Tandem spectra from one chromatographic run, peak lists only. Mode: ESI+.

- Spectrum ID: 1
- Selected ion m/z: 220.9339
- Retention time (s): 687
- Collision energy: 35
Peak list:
54.986, 1459 / 58.065, 1655 / 90.976, 10000
95.938, 1394 / 118.041, 1847 / 137.146, 1771
167.198, 1373

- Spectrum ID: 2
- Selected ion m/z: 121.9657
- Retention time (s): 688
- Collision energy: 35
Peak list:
59.028, 4292 / 93.057, 10000

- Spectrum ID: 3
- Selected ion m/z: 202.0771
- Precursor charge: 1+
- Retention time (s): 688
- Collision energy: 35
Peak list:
69.043, 306 / 95.881, 312 / 151.187, 329
202.077, 10000

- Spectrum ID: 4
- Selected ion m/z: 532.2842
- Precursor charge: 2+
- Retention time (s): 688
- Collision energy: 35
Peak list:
103.331, 1754 / 105.979, 1526 / 110.992, 1450
128.181, 1718 / 142.834, 2137 / 173.460, 10000
174.114, 1906 / 187.426, 2294 / 203.049, 2351
243.945, 2285 / 255.992, 2329 / 378.891, 2537
437.745, 2244 / 518.986, 2524 / 532.284, 3506
774.735, 2722

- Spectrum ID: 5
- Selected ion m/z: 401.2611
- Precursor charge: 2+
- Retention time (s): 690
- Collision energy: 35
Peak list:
89.059, 1282 / 123.889, 1681 / 127.284, 1246
138.628, 1331 / 159.300, 1473 / 173.459, 10000
216.674, 1639 / 226.303, 1653 / 228.358, 1605
310.760, 1840 / 415.966, 1985 / 417.232, 1877
427.671, 1754 / 475.537, 2166 / 708.297, 1962
733.610, 2188 / 735.391, 2058 / 749.618, 1959

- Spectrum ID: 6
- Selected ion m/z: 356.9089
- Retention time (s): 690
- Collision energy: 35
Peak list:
90.976, 10000 / 93.906, 4121 / 134.098, 4575
172.855, 4126 / 195.201, 4219 / 213.793, 4460
220.934, 9058 / 312.118, 4065 / 316.010, 4597
330.325, 5425

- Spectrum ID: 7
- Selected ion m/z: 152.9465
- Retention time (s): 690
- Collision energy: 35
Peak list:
50.204, 8682 / 55.755, 7466 / 60.747, 8418
73.641, 7373 / 82.355, 7402 / 99.847, 7573
104.899, 6729 / 108.044, 9878 / 111.192, 7500
114.241, 7036 / 124.427, 7734 / 126.891, 10000

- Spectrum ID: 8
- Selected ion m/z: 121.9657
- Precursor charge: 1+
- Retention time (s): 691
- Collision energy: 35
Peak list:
50.759, 10000 / 52.084, 9023 / 54.778, 8666
70.380, 7694 / 75.602, 7937 / 80.798, 7721
80.800, 7959 / 82.128, 7640 / 82.323, 8855
115.639, 7684

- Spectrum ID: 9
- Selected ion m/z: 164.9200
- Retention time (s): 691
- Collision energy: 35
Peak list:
75.889, 10000 / 112.984, 8944 / 125.850, 9274

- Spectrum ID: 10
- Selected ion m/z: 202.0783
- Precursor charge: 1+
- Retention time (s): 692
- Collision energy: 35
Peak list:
54.076, 424 / 58.088, 332 / 75.012, 396
168.043, 402 / 202.077, 10000

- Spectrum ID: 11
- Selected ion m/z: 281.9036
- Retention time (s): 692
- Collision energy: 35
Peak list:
85.030, 4500 / 90.976, 10000 / 97.925, 4436
144.094, 4714 / 181.783, 5156 / 215.114, 4807

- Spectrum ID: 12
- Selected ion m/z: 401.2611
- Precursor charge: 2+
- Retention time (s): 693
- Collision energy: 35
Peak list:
89.059, 2795 / 95.146, 2098 / 107.143, 1954
113.483, 2166 / 115.308, 1907 / 130.374, 2062
133.085, 3621 / 136.827, 2153 / 172.703, 2852
173.462, 10000 / 175.701, 2461 / 185.904, 2539
209.092, 2695 / 225.384, 2690 / 243.586, 2573
375.274, 3010 / 500.829, 3091 / 535.456, 3257

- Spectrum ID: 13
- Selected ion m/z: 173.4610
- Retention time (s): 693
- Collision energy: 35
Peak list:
50.523, 4409 / 51.526, 4500 / 64.111, 4333
76.892, 4060 / 112.512, 5005 / 147.342, 5811
147.352, 7534 / 147.361, 10000 / 147.371, 6621
147.378, 6201 / 173.463, 7959

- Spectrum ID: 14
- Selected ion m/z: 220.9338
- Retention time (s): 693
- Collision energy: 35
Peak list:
58.065, 3667 / 90.976, 10000 / 158.182, 1887

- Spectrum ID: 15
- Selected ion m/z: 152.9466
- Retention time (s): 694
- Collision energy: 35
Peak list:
52.560, 7275 / 60.043, 8765 / 63.290, 7529
81.776, 8188 / 86.638, 7490 / 126.054, 10000
141.761, 7749

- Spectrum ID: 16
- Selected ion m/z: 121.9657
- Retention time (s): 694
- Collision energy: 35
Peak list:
50.101, 5543 / 50.208, 7136 / 65.921, 9359
79.819, 6357 / 83.583, 6697 / 86.792, 5647
89.650, 6126 / 93.057, 10000 / 96.281, 6836
103.190, 6103 / 117.191, 6438

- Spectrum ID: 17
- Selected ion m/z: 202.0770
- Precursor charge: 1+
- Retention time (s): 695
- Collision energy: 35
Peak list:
53.093, 367 / 85.688, 293 / 86.106, 292
105.491, 298 / 134.354, 346 / 173.456, 586
177.818, 378 / 202.077, 10000

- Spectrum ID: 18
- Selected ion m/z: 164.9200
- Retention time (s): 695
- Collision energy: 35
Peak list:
55.943, 8125 / 59.973, 7207 / 68.059, 7949
70.065, 8320 / 127.154, 10000

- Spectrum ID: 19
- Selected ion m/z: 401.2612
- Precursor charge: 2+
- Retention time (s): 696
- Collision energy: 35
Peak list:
89.059, 2134 / 133.085, 2255 / 149.141, 1532
173.456, 10000 / 173.466, 8604 / 180.127, 1757
186.988, 1604 / 197.547, 1744 / 215.564, 1919
270.908, 1759 / 321.455, 2122 / 363.753, 2209
392.489, 2352 / 651.491, 2202 / 692.805, 2208
701.775, 2008 / 713.978, 2235 / 802.686, 2173

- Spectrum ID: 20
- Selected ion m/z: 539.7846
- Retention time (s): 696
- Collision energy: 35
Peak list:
126.070, 8052 / 136.172, 8433 / 208.178, 8096
242.069, 8481 / 320.184, 8130 / 324.120, 10000
333.842, 9414 / 367.828, 9517 / 523.817, 8857

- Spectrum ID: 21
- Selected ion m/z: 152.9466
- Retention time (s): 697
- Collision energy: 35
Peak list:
81.228, 9204 / 81.741, 10000

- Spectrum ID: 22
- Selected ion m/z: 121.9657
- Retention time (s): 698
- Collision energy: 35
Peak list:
67.891, 8245 / 79.940, 8914 / 93.057, 10000

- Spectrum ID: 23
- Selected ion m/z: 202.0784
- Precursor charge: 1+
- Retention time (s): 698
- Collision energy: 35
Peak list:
52.063, 309 / 65.891, 549 / 65.893, 402
72.917, 309 / 74.971, 374 / 87.026, 294
110.892, 413 / 113.103, 374 / 125.916, 345
156.154, 304 / 202.077, 10000

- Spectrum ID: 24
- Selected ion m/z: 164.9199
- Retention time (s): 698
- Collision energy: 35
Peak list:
51.604, 9199 / 53.377, 7207 / 58.977, 9551
59.388, 10000 / 61.490, 8604 / 61.786, 8105
66.642, 7695 / 71.117, 8101 / 72.864, 9370
73.869, 8550 / 77.768, 8345 / 85.741, 9453
133.292, 9766 / 138.227, 8311

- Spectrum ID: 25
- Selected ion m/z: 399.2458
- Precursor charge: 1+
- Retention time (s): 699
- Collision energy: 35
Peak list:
63.027, 1948 / 70.065, 3604 / 118.040, 2264
133.945, 2128 / 147.932, 2291 / 189.784, 1970
204.195, 1862 / 287.258, 2202 / 307.887, 2064
315.051, 2332 / 382.222, 2311 / 399.246, 10000

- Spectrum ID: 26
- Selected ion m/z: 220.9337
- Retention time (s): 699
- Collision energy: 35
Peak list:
55.383, 1562 / 78.531, 1683 / 83.852, 1796
90.976, 10000 / 121.172, 1738 / 172.197, 1847
173.458, 5195

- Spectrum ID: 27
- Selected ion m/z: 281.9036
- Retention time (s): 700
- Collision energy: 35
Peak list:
76.084, 8783 / 90.976, 9458 / 95.062, 9832
136.930, 10000 / 166.872, 7722

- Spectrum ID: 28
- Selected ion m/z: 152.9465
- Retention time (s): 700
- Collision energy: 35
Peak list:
53.560, 7544 / 53.799, 6523 / 54.048, 6968
59.008, 7007 / 101.249, 8770 / 108.044, 10000

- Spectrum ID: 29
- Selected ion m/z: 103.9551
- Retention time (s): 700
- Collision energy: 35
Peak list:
58.065, 10000 / 62.929, 6199 / 92.962, 2626

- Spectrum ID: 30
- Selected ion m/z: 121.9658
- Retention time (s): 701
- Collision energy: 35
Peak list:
62.907, 10000 / 108.860, 9503

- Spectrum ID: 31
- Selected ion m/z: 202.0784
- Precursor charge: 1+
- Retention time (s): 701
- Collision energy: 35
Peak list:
54.050, 309 / 63.972, 315 / 65.899, 304
72.104, 271 / 105.966, 279 / 109.097, 278
110.907, 331 / 168.162, 341 / 202.077, 10000

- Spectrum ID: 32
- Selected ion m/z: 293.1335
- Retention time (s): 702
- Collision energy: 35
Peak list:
64.958, 5269 / 101.059, 10000 / 152.070, 7915
157.890, 6177 / 188.091, 8252 / 233.112, 7002
238.048, 6494

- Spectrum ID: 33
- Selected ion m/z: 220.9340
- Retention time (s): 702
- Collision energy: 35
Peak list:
60.026, 1534 / 65.318, 1787 / 90.976, 10000
94.399, 1422 / 117.191, 1768 / 173.462, 4697
189.470, 1439

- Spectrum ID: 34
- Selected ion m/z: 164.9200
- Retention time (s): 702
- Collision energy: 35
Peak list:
56.596, 10000 / 63.553, 8032 / 70.521, 9941
91.332, 7515 / 99.266, 9141 / 114.127, 7524
117.545, 7441 / 129.409, 8052 / 132.628, 7861
149.389, 8687 / 149.492, 6411 / 155.565, 7920

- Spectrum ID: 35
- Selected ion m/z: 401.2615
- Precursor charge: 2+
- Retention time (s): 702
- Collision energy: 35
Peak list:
88.324, 1984 / 89.059, 4773 / 90.867, 1978
92.538, 1792 / 97.619, 1995 / 97.930, 1920
100.115, 1969 / 101.000, 1978 / 102.205, 2695
104.440, 2625 / 111.779, 2615 / 127.538, 3411
137.866, 2820 / 173.461, 10000 / 223.543, 4075
243.693, 4041 / 753.922, 4280 / 773.498, 4541

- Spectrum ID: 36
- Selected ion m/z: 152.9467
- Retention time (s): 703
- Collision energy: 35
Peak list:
52.217, 9844 / 54.369, 8672 / 58.798, 8110
60.659, 8354 / 75.281, 7822 / 76.371, 8003
80.049, 9961 / 92.422, 9458 / 97.020, 8540
97.583, 10000 / 116.613, 8237 / 137.310, 8066

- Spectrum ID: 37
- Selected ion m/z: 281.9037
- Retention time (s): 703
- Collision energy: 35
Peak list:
58.939, 5352 / 63.087, 4839 / 90.976, 10000
193.209, 5059 / 228.922, 4973 / 251.197, 5015

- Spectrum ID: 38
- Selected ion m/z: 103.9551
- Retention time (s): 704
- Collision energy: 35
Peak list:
58.065, 9607 / 60.081, 10000 / 74.007, 4561

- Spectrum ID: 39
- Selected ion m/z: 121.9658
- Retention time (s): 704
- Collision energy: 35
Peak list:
52.066, 7196 / 72.957, 8027 / 79.879, 7899
93.057, 10000

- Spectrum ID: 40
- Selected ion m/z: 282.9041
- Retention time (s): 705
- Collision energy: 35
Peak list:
83.111, 4917 / 86.116, 5728 / 89.059, 10000
98.036, 4658 / 104.891, 5693 / 216.926, 5552
275.997, 5996

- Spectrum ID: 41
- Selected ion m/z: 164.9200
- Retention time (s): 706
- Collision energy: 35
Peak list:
54.786, 8013 / 63.256, 7603 / 70.678, 8281
84.709, 9136 / 91.053, 9644 / 92.695, 8218
100.354, 8447 / 140.287, 10000 / 156.477, 9233

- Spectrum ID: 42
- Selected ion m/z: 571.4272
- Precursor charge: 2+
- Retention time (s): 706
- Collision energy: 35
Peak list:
113.557, 3745 / 115.465, 3362 / 119.838, 3528
124.284, 3738 / 128.443, 3955 / 133.085, 7246
155.906, 4929 / 173.459, 10000 / 196.395, 4731
216.277, 4976 / 228.047, 6143 / 278.038, 5234
480.115, 6704 / 486.635, 7065 / 837.513, 6021
956.587, 6436

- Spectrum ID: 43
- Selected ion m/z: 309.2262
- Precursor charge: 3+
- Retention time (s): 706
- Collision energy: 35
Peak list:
99.599, 2612 / 100.047, 2627 / 121.384, 2957
123.299, 3252 / 125.796, 3354 / 136.989, 4158
148.480, 3958 / 173.457, 10000 / 199.128, 5176
212.344, 4683 / 212.454, 4900 / 246.725, 4548
257.875, 6260 / 264.746, 5146 / 349.215, 4919
437.454, 4709 / 562.150, 5112 / 632.474, 5049

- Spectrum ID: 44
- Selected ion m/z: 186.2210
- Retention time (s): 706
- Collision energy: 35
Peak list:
57.070, 10000 / 64.020, 6021 / 114.998, 5103
142.035, 6274 / 143.854, 5791 / 163.062, 5542
186.221, 7427

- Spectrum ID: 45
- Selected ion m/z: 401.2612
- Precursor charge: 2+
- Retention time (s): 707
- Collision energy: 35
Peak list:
127.465, 3267 / 133.085, 3735 / 165.552, 3289
173.462, 10000 / 205.731, 3750 / 218.664, 3906
225.401, 5068 / 227.719, 4036 / 231.382, 4326
235.867, 4177 / 247.454, 3608 / 248.705, 3696
259.898, 5054 / 307.216, 3855 / 419.405, 4521
456.735, 3782 / 540.495, 4470 / 636.902, 4160

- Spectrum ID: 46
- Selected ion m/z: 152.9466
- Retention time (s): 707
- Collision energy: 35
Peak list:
54.047, 8271 / 63.993, 10000 / 83.042, 9346
86.065, 9863 / 92.085, 7529

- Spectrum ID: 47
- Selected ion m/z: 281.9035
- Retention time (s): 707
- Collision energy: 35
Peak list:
59.039, 10000 / 83.949, 8672 / 85.032, 8955
242.101, 8828 / 245.967, 8452

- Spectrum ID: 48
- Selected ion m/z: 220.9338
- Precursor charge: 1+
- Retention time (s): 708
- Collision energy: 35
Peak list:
53.272, 2864 / 59.831, 2410 / 62.284, 2399
64.712, 2474 / 66.027, 2455 / 86.271, 2651
90.976, 10000 / 106.971, 2588 / 130.440, 2622
173.461, 5986 / 173.708, 2561 / 193.603, 2659

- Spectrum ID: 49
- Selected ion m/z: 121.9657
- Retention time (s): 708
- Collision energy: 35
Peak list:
56.245, 7660 / 57.438, 8208 / 58.382, 10000
67.136, 7758 / 80.199, 7698 / 93.057, 9739

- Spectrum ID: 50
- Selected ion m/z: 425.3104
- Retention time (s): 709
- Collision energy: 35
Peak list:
90.976, 10000 / 103.977, 6118 / 126.114, 6353
129.937, 5562 / 227.962, 6772 / 305.013, 5591
323.862, 6021 / 338.131, 6270

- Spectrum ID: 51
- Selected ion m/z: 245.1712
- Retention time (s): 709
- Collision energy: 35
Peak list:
65.000, 3350 / 70.065, 7051 / 73.959, 4148
86.105, 3525 / 115.086, 4670 / 120.853, 3113
157.108, 5015 / 211.119, 7998 / 245.171, 10000

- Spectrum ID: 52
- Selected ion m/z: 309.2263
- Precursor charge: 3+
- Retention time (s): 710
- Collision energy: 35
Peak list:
147.345, 7544 / 147.354, 10000 / 147.362, 9380
147.372, 6655 / 147.381, 5454 / 167.794, 5630
173.461, 9722 / 208.168, 5674 / 249.143, 6123
268.922, 5747 / 285.871, 6313 / 360.900, 6328
473.211, 6274 / 492.851, 5806 / 565.089, 6475
579.786, 7456 / 711.385, 6694 / 874.885, 7256

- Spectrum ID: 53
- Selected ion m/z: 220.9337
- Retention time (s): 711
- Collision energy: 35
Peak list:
53.966, 1761 / 58.065, 1664 / 58.923, 1727
80.067, 1586 / 84.049, 1752 / 90.976, 10000

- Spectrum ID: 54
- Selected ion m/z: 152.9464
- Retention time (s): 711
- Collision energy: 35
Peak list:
65.882, 10000 / 91.884, 6665 / 102.022, 7241
108.054, 6782

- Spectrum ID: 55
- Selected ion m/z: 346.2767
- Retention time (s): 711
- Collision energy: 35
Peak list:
75.026, 9346 / 87.086, 1914 / 93.036, 9917
117.072, 3494 / 222.188, 2281 / 278.690, 2056
287.317, 2507 / 304.229, 10000

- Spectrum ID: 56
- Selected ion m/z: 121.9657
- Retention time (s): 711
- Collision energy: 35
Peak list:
76.982, 4167 / 80.049, 5527 / 94.065, 10000

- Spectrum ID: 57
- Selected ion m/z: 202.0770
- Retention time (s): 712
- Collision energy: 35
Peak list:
58.065, 2617 / 86.096, 4792 / 156.033, 320
202.077, 10000

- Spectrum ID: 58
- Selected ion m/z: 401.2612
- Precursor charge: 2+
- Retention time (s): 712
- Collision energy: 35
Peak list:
90.581, 1620 / 92.313, 1558 / 112.408, 2292
116.496, 2301 / 122.199, 2925 / 122.246, 2214
133.085, 3271 / 161.056, 2974 / 162.983, 3042
173.344, 3198 / 173.463, 10000 / 196.444, 3228
198.127, 2800 / 199.248, 3081 / 266.582, 4094
484.680, 3652 / 507.126, 3865 / 648.599, 4263

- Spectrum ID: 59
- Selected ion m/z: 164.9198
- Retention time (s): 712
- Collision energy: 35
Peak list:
53.380, 6802 / 56.658, 5161 / 58.839, 5244
62.872, 5088 / 120.647, 5498 / 137.829, 5312
139.475, 5010 / 147.328, 6025 / 147.336, 6050
147.345, 6182 / 147.356, 9795 / 147.364, 10000
147.374, 7954 / 147.384, 6748 / 147.393, 5288
164.920, 7847

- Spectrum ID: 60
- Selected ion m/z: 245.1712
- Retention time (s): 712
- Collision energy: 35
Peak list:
158.940, 8555 / 205.907, 7866 / 239.103, 7856
245.172, 10000

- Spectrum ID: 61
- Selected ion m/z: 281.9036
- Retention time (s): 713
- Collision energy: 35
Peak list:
66.056, 9307 / 91.086, 9155 / 92.905, 9287
265.736, 10000

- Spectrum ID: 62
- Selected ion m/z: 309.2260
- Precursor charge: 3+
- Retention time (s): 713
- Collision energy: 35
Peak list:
104.612, 3210 / 105.299, 3633 / 146.261, 4548
147.344, 7310 / 147.353, 8306 / 147.361, 9580
147.371, 7661 / 147.380, 6035 / 147.388, 4404
173.455, 5298 / 173.462, 10000 / 255.003, 4922
268.857, 5840 / 300.475, 5293 / 338.458, 6172
584.488, 6123 / 709.000, 6489 / 813.235, 6318

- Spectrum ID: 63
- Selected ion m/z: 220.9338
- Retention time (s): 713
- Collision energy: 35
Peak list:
83.116, 2103 / 90.976, 10000 / 107.105, 2218
128.028, 2213

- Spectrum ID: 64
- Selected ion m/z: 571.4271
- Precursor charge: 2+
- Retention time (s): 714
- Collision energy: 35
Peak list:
133.085, 6113 / 147.351, 5195 / 147.360, 10000
147.369, 7505 / 147.379, 5093 / 171.335, 5630
173.457, 7222 / 173.464, 7271 / 183.781, 4292
190.640, 4399 / 193.807, 4373 / 207.657, 4500
288.743, 5068 / 389.795, 5654 / 422.694, 4863
433.707, 5737 / 452.759, 5562 / 834.857, 5791

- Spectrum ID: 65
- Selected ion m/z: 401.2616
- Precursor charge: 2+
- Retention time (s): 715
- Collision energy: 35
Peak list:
87.861, 2316 / 89.059, 4417 / 97.064, 2476
103.119, 2683 / 106.220, 2607 / 115.398, 2991
116.399, 2976 / 133.085, 3745 / 143.502, 3406
150.877, 3547 / 173.458, 10000 / 173.466, 4578
239.983, 4380 / 270.954, 5005 / 336.591, 4919
412.279, 5005 / 514.836, 5264 / 682.166, 4722

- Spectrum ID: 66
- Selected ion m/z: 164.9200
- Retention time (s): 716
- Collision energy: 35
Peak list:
54.707, 3420 / 55.538, 3496 / 65.131, 3262
65.138, 3972 / 84.094, 3533 / 114.343, 3921
117.583, 3967 / 127.273, 3723 / 147.316, 4072
147.341, 4409 / 147.353, 10000 / 147.361, 7310
147.371, 4048 / 147.381, 3896 / 159.748, 3892

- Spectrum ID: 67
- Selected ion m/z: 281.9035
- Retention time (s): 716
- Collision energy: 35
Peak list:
78.897, 5723 / 90.976, 10000 / 92.103, 6953

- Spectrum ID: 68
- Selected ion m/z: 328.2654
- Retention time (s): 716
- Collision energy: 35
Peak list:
69.041, 1930 / 75.026, 2096 / 89.059, 3000
93.036, 4841 / 98.984, 10000 / 117.072, 4324
224.274, 1864 / 318.807, 1792

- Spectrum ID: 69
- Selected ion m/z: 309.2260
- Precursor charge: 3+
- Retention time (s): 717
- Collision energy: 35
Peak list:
98.829, 1853 / 99.611, 1537 / 114.733, 1976
115.397, 1893 / 122.908, 2466 / 134.291, 2256
138.347, 2554 / 152.286, 2566 / 173.456, 5942
173.465, 10000 / 198.618, 3237 / 208.157, 2524
474.558, 3076

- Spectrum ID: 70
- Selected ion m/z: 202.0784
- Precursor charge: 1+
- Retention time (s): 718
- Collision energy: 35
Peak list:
58.065, 617 / 86.096, 1136 / 141.061, 276
202.077, 10000

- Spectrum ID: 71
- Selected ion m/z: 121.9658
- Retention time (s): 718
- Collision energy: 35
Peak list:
69.083, 6458 / 70.017, 7045 / 80.049, 10000
93.057, 9658 / 104.070, 7040

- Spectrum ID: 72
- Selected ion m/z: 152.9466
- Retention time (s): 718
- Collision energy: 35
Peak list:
51.703, 6792 / 69.106, 7729 / 77.704, 6729
77.956, 6768 / 108.044, 10000 / 125.477, 6992

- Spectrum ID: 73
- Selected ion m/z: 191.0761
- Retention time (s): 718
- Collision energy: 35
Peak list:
54.929, 6299 / 142.943, 5913 / 148.966, 6152
175.167, 7031 / 191.076, 10000

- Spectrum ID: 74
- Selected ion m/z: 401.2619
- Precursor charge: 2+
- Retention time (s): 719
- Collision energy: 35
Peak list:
89.059, 1746 / 95.162, 1004 / 102.258, 925
105.857, 972 / 108.692, 952 / 115.070, 1177
116.721, 1092 / 168.117, 1315 / 173.462, 10000
179.750, 1365 / 193.850, 1293 / 266.537, 1580
315.382, 1940 / 351.452, 1763 / 431.634, 1766
541.915, 1710 / 685.288, 1699 / 690.674, 1696

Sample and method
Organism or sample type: Homo sapiens
MS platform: Obitrap ID-X Tribrid
Study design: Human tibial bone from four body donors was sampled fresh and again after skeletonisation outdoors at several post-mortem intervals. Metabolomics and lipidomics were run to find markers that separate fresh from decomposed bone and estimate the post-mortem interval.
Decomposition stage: Fresh
Method: HILIC, positive ESI, metabolomics
Time: 2-10 days (fresh, pre-placement)
Material: tibial bone
Clinical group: deceased body donor
Study: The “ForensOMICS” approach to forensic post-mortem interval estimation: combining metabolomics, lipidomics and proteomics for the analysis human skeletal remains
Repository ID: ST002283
